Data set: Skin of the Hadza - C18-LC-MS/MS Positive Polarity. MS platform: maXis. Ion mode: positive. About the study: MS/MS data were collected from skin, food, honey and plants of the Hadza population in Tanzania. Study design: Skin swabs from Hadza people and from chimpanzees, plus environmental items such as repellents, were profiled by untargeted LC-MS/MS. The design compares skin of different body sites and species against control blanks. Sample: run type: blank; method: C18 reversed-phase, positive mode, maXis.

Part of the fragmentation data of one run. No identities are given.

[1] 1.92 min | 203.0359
mass: 97.9885 98.9889 107.9212 134.9807 144.0006 144.9886 155.9739 158.9652 160.9719 162.0078 163.0038 169.0701 180.0166 181.9560 201.0160
RA: 389 469 44 300 999 345 354 557 354 477 583 654 416 513 133

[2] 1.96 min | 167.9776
mass: 84.9570 98.9553 116.9647 125.0930 125.9844 126.9768 136.8723 139.9801 143.9954 144.9621 147.0522 148.9752 149.9470 149.9666 150.9895 152.0313 154.9626 160.0451 162.0206 167.9781
RA: 216 220 286 249 278 170 203 394 423 211 178 236 369 999 191 220 166 187 253 982

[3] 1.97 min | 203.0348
mass: 84.9614 88.0719 100.0760 114.9707 122.0145 138.0098 143.9977 144.0181 144.1028 149.9766 150.9815 154.9428 162.0062 162.9735 179.0021 179.9796 185.0345 185.9768 187.9941 189.2091 197.0026 200.8950
RA: 362 288 294 331 306 398 362 257 313 319 245 276 999 306 306 313 331 221 368 282 392 294

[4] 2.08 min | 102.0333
mass: 79.0165 84.9558 88.0226 91.0274 92.0089 95.0294 97.0282 97.1263 100.0305
RA: 336 108 999 128 29 128 322 26 145

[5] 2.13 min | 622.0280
mass: 186.9616 251.9681 274.9326 285.9526 287.9599 291.9207 329.9478 351.0139 395.9637 413.9974 415.9715 485.3973 496.0909 511.7467 538.1236 558.0159 561.5015 563.7368 571.7902 582.7961 620.3690 622.0263
RA: 193 158 126 130 136 136 155 171 139 174 171 145 177 142 171 202 139 168 149 171 161 999

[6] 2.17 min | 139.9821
mass: 79.0195 82.0249 82.0418 97.9590 98.9553 98.9889 99.0760 111.9423 115.9684 116.9683 116.9855 117.0414 121.9737 122.0211 123.0379 126.9634 139.9824
RA: 116 336 135 67 101 97 88 92 77 26 97 126 111 120 92 90 999

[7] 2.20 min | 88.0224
mass: 79.5187 79.5648
RA: 999 125

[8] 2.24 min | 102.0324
mass: 79.0163 79.0796 84.9697 88.0223 91.0294 97.0276 97.0951 98.0378
RA: 227 103 180 999 124 413 88 77

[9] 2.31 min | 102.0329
mass: 79.0180 79.0635 79.0900 84.9246 84.9612 87.9318 88.0224 88.0978 91.0255 97.0279 99.0303 100.0327 100.0837
RA: 401 104 29 171 129 73 999 33 126 259 115 226 49

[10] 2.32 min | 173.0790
mass: 81.0685 87.0392 98.9650 104.0060 110.0152 114.0905 129.9919 131.9533 132.0059 133.9316 134.8790 149.9423 150.0138 155.0761 159.9794 167.9782 173.0769
RA: 266 255 261 300 250 239 166 328 255 305 150 278 999 250 311 222 505

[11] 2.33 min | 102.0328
mass: 79.0172 88.0224 89.0233 91.0238 91.1187 97.0110 97.0288
RA: 854 999 84 136 52 145 311

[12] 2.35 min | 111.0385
mass: 77.9960 79.0142 79.0319 87.0032 88.0223 96.0108 97.0089 97.0301 97.0696 98.0299 98.9613 99.0085 99.0800 99.1255 101.0449 109.0330
RA: 394 243 421 999 551 319 324 945 151 292 254 194 140 119 373 313

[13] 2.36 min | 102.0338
mass: 79.0156 84.9598 87.9786 88.0219 89.0279 91.0238 97.0285 99.9070 100.0322
RA: 737 322 83 999 37 105 444 43 176

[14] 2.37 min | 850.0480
mass: 134.0653 319.9359 374.9821 398.1203 404.8487 410.1383 532.7614 539.7734 581.8531 597.7042 639.8242 644.7016 650.7939 671.8270 679.5999 704.2045 704.6689 766.9886 790.2496 808.0042 808.9941 850.0502
RA: 190 190 181 244 235 212 176 208 276 181 203 194 244 221 249 316 203 190 176 999 339 344

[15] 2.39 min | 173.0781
mass: 84.9576 87.0392 113.9431 128.0273 131.9281 132.0012 144.9594 150.0157 159.9643 165.0637 173.0787
RA: 178 485 287 524 386 386 218 475 544 455 999

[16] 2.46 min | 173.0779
mass: 87.9786 104.0123 108.9917 113.9369 127.0395 132.0088 133.0107 143.9918 146.0628 150.0181 155.0961 162.0053 167.9320 167.9990 171.0302 173.0809
RA: 266 261 305 200 261 239 228 194 250 766 55 322 155 200 233 999

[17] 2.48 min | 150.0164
mass: 87.0449 88.0102 89.0579 98.8643 110.0091 113.9644 126.9521 130.9641 132.0014 138.0517 150.0143
RA: 463 391 453 505 422 330 412 402 876 834 999

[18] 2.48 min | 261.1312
mass: 159.9645 162.0129 177.9793 188.0648 194.9429 200.1263 201.0047 201.1485 203.0324 212.2554 220.9749 221.0104 221.0445 221.0636 222.0491 227.1261 234.9315 239.0143 241.9216 242.0670 243.0206 261.1334
RA: 359 304 437 343 273 328 265 265 390 336 304 351 367 531 773 359 289 328 359 328 258 999

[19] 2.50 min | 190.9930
mass: 121.9747 126.9496 126.9675 127.9484 128.0159 130.0862 130.9661 131.0867 131.9280 139.9824 140.9845 144.9641 149.9674 150.0957 166.9807 167.0542 167.9445 167.9776 168.9789 171.9593 179.0069 180.9754
RA: 132 113 108 100 100 206 121 139 128 234 104 130 260 124 158 180 115 999 193 130 134 143

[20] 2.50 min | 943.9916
mass: 125.0326 224.0767 322.0580 344.9837 584.9970 612.2651 624.7698 677.9819 725.9680 748.9294 765.8692 766.7223 789.9904 808.1090 839.8731 850.2416 901.9989 921.9742 922.0313 930.8030 937.6455 943.9930
RA: 173 84 186 169 231 200 129 213 133 178 160 253 89 138 124 80 107 142 138 89 115 999

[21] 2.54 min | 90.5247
mass: 79.0165 87.0086 88.0207
RA: 728 276 999

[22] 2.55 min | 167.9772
mass: 84.9575 98.9570 105.9780 125.0815 125.9848 130.0825 134.0051 139.9843 143.9962 144.9553 146.9433 148.9650 149.9701 150.9981 152.1069 155.9835 167.9755
RA: 306 151 186 391 506 213 36 222 186 573 111 195 386 36 266 213 999

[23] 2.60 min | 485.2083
mass: 172.0984 173.0996 189.1236 244.1463 254.1016 255.1053 281.9724 301.9205 325.1227 346.1402 364.8629 382.7241 408.0016 422.3621 435.3268 446.8300 450.3672 450.4854 457.8280 458.6664 459.2201 461.9893
RA: 409 538 237 215 999 327 202 198 215 215 159 177 164 168 198 211 224 293 293 250 211 177

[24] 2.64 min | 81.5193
mass: 79.0173 79.0492 80.0156
RA: 999 59 178

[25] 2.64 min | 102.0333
mass: 79.0161 84.9610 88.0229 90.0246 91.0215 92.0869 96.0319 97.0273 97.0928 100.0153 100.0236 100.0309
RA: 999 40 838 122 109 33 125 378 47 82 56 131

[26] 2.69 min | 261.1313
mass: 97.0636 143.9955 144.9891 178.9965 200.0080 203.0449 204.0320 208.1333 217.9352 219.0638 219.9415 220.0271 221.0501 226.8354 236.8979 261.1322
RA: 198 177 209 339 108 303 177 148 177 299 162 148 148 162 195 999

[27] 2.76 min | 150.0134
mass: 88.0215 89.0617 110.0113 122.0234 122.9762 127.9781 132.0020 134.9139 139.9835 150.0143
RA: 474 474 451 488 340 215 999 37 333 459

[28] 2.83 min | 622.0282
mass: 225.9308 232.9231 267.9370 269.9422 274.9236 285.9502 308.1090 393.9789 394.9766 413.9843 429.0581 435.0047 451.5002 452.8954 456.0051 493.9957 532.7841 540.0024 541.2939 561.9981 564.9382 622.0287
RA: 201 206 284 235 225 206 255 225 269 201 245 206 201 377 250 220 250 211 206 299 215 999

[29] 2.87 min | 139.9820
mass: 82.0244 95.0855 98.9531 102.9684 116.9667 119.0479 121.9681 133.0494 139.9820
RA: 999 506 275 243 359 480 340 397 314

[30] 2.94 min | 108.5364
mass: 87.0041 96.0070 97.0266 97.9886 98.9989 106.0295
RA: 999 362 285 170 77 302

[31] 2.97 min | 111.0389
mass: 79.0169 88.0195 97.0265 106.9752 109.0353
RA: 442 799 999 243 435

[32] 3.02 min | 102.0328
mass: 79.0172 84.9605 85.0275 88.0067 88.0237 92.0550 97.0261 100.0304
RA: 999 641 549 558 807 142 358 466

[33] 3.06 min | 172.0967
mass: 77.9502 88.0102 109.1058 111.0856 114.0897 115.9811 121.8805 130.9640 132.0059 132.1658 145.0146 149.9911 150.0230 153.0896 162.0027 162.0811 167.9680 172.0950
RA: 258 403 508 516 733 226 40 282 72 121 314 370 459 282 556 564 483 999

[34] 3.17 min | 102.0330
mass: 79.0183 84.9613 88.0222 91.0247 97.0297 99.0205
RA: 783 299 999 277 893 290

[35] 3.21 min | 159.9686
mass: 88.9960 97.9688 113.9602 137.9886 141.9603
RA: 52 999 520 739 406

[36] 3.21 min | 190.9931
mass: 74.9516 99.0421 108.9420 115.9663 116.9847 125.9640 126.9500 130.0489 131.0939 138.9949 139.9799 144.0086 148.0013 149.9677 150.9693 162.0054 165.9593 166.9789 167.9778 168.9790 169.9738 190.9940
RA: 93 88 69 104 122 88 104 71 71 69 86 102 122 83 76 78 110 174 999 100 76 97

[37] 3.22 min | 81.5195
mass: 79.0169
RA: 999

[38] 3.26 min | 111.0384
mass: 74.9704 77.9958 79.0175 87.0002 88.0045 88.0224 88.0484 90.0078 92.0317 92.9016 96.0059 97.0280 97.0890 99.0118 100.0220 109.0164
RA: 219 408 414 524 299 999 219 250 341 262 408 707 195 749 311 323

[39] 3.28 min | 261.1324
mass: 101.0667 101.9501 116.0110 144.0034 144.9929 145.0791 162.0101 180.0193 186.1174 194.9398 197.0050 200.0134 201.9498 201.9978 216.9851 221.0366 245.0764 245.1448 256.0051 257.9078 259.1185 261.1348
RA: 253 262 240 161 157 279 175 166 161 105 144 209 183 196 161 140 144 183 244 249 214 999

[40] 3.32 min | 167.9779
mass: 84.9586 97.9924 102.9665 113.0599 116.9644 125.9841 126.9700 139.9809 144.0040 144.9605 149.9682 151.1010 152.0973 155.9812 157.9890 162.0153 167.9771
RA: 278 347 430 208 153 384 240 166 180 250 569 166 148 328 319 287 999

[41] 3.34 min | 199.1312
mass: 101.0609 114.9238 115.9870 116.9619 123.0115 156.0758 156.1392 177.0126 180.9733 181.9884 183.1501 183.1785 183.8842 184.1566 185.9904 199.1305
RA: 346 370 409 354 315 409 889 417 322 275 716 307 212 275 346 999

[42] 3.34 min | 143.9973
mass: 83.0263 84.9616 102.9707 104.0144 113.9667 121.9728 121.9882 122.0236 124.0456 125.9852 126.9522 143.9966
RA: 513 999 440 147 422 321 247 623 431 394 440 467

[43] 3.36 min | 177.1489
mass: 84.9578 101.0960 116.0671 129.9878 131.9742 143.1249 150.0182 159.1436 164.9978 177.1514
RA: 335 999 197 108 305 132 843 407 215 610

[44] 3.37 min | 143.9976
mass: 80.9453 83.0228 84.0349 84.9560 98.9396 99.0860 104.0115 117.9791 121.9664 122.0190 125.9876 126.9725 136.9702
RA: 716 377 462 339 47 132 462 320 584 292 999 565 584

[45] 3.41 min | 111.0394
mass: 79.0161 82.8888 87.0042 88.0218 89.9044 97.0290 98.0163 99.0141 100.0642 106.0378 109.0392
RA: 345 86 395 999 80 740 450 555 99 271 407

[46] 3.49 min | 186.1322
mass: 75.0241 102.9688 109.0750 115.9965 125.9887 127.0869 135.0226 141.9591 143.9635 143.9944 145.1039 145.9286 157.1235 162.9840 163.0144 163.1161 163.9397 164.1150 181.0351 181.1234 182.1308 186.1328
RA: 165 200 200 212 380 204 172 227 168 364 576 168 204 223 149 999 180 247 204 509 239 654

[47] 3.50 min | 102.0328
mass: 75.0103 79.0168 79.0762 79.9396 79.9911 82.0204 84.9597 87.9545 88.0224 97.0282 100.0338
RA: 155 308 25 59 83 155 165 78 999 759 108

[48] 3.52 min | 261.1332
mass: 88.9624 97.9947 119.9634 143.9973 161.9829 179.0024 180.0200 184.8293 185.0213 187.1149 197.1278 204.0355 220.0477 220.9902 222.0526 227.1267 232.0551 237.0793 237.9587 238.0415 248.9238 261.1335
RA: 269 274 264 243 213 259 264 193 203 314 243 284 238 193 325 228 203 198 243 269 345 999

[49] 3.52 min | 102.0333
mass: 78.9419 79.0165 82.0223 82.0636 88.0227 88.1019 91.0334 97.0271 102.0308
RA: 130 747 459 50 999 117 306 599 234

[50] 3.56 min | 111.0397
mass: 79.0145 82.9939 87.0034 88.0218 97.0269 98.8805 98.9814 99.0120
RA: 837 646 999 882 779 309 191 955

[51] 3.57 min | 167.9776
mass: 81.0671 82.0223 84.9580 92.1295 97.9672 102.9710 110.9730 116.9644 121.9688 125.9822 126.0961 126.9705 133.1006 133.9806 144.0005 144.0164 144.9613 149.9649 151.0772 156.9419 167.9769
RA: 260 292 547 154 122 239 244 292 186 516 244 340 367 218 590 271 266 569 27 165 999

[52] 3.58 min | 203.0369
mass: 84.9580 98.9932 101.0572 101.9466 105.0351 106.0851 116.9966 118.0333 143.9999 144.9961 154.1375 156.9693 157.9947 160.9912 162.0084 163.0096 178.9814 180.0282 181.0296 187.0390 200.0933
RA: 552 289 315 88 298 412 587 254 999 394 61 342 403 526 587 403 307 473 482 368 324

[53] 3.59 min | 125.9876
mass: 84.0404 84.9396 84.9601 85.0257 102.9729 116.9664 124.0503 125.9843
RA: 632 558 676 176 264 588 999 808

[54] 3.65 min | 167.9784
mass: 84.9592 98.9556 105.0676 122.0346 125.9665 125.9842 144.0009 149.0896 149.9673 150.0184 150.1086 151.0967 155.9670 156.9966 164.0494 167.9768
RA: 969 390 390 50 480 719 849 699 999 470 589 370 639 480 450 599

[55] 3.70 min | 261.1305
mass: 134.0149 136.9958 144.0016 144.9934 150.0474 162.0076 180.0199 180.9414 186.0231 187.1148 194.9294 201.9364 203.0370 204.0269 221.0404 228.1464 228.9730 232.0853 234.8467 237.0884 253.0182 261.1333
RA: 283 283 532 204 25 432 229 75 244 273 234 179 288 234 229 328 129 239 204 214 209 999

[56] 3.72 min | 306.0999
mass: 90.9859 118.9897 133.9664 144.9263 148.0231 153.0013 165.0717 196.9525 205.0133 220.0825 223.1172 237.0882 238.0785 242.9125 247.0668 265.0584 265.9655 270.9659 283.0430 283.9536 289.1939 295.8449
RA: 986 513 460 500 644 618 500 513 552 749 999 631 618 408 500 578 552 368 421 447 644 316

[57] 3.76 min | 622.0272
mass: 172.1109 177.9447 206.9705 250.9126 274.9498 323.9308 349.9615 354.9444 373.9891 389.8878 394.9210 397.8779 438.9568 441.1005 454.4238 467.3907 477.9894 479.8603 518.5438 539.9991 580.4434 622.0316
RA: 447 414 348 348 355 309 375 355 315 440 381 381 348 322 460 309 335 368 368 473 394 999

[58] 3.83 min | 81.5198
mass: 79.0199
RA: 999

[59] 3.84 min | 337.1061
mass: 97.9865 154.8955 203.9922 221.2113 248.1551 264.2170 267.0848 275.0552 276.1609 277.0736 277.1795 278.0673 285.7583 289.2711 291.9078 296.1077 296.9260 302.8097 332.2168 337.1034
RA: 475 49 514 277 465 445 485 554 307 574 267 326 287 99 475 554 495 247 257 999

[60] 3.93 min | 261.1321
mass: 104.8923 119.0027 130.0467 137.9141 142.9204 143.9995 172.0982 178.1202 180.9707 186.1139 186.2021 188.2315 192.9662 197.0140 200.9177 203.0029 219.0231 221.0491 221.8835 234.9989 236.9505 261.1317
RA: 18 67 158 18 137 182 172 161 186 161 214 112 126 235 168 182 140 112 123 109 130 999

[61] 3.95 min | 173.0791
mass: 78.9523 110.0946 110.9767 114.0928 116.9962 128.1107 132.0000 137.9653 148.0036 150.0155 151.9749 154.9897 157.0310 160.0727 161.0779 170.0488 173.0779
RA: 43 391 460 999 478 278 565 339 374 70 434 556 513 478 443 339 443

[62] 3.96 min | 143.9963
mass: 83.0245 83.9456 84.9581 85.0604 97.9867 104.0097 109.0998 114.0877 120.9780 121.9663 122.0205 125.9870 142.0209
RA: 215 629 740 60 250 405 456 405 482 362 999 594 560

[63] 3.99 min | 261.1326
mass: 101.0588 102.9665 115.9640 154.9351 160.9845 162.0027 176.2197 177.9474 180.0168 180.9784 181.0158 183.0356 195.9323 196.9243 203.0393 204.0264 211.9628 221.0585 222.0371 238.9158 239.0265 261.1316
RA: 82 167 140 126 153 119 75 160 188 205 310 99 150 102 153 140 194 184 153 147 136 999
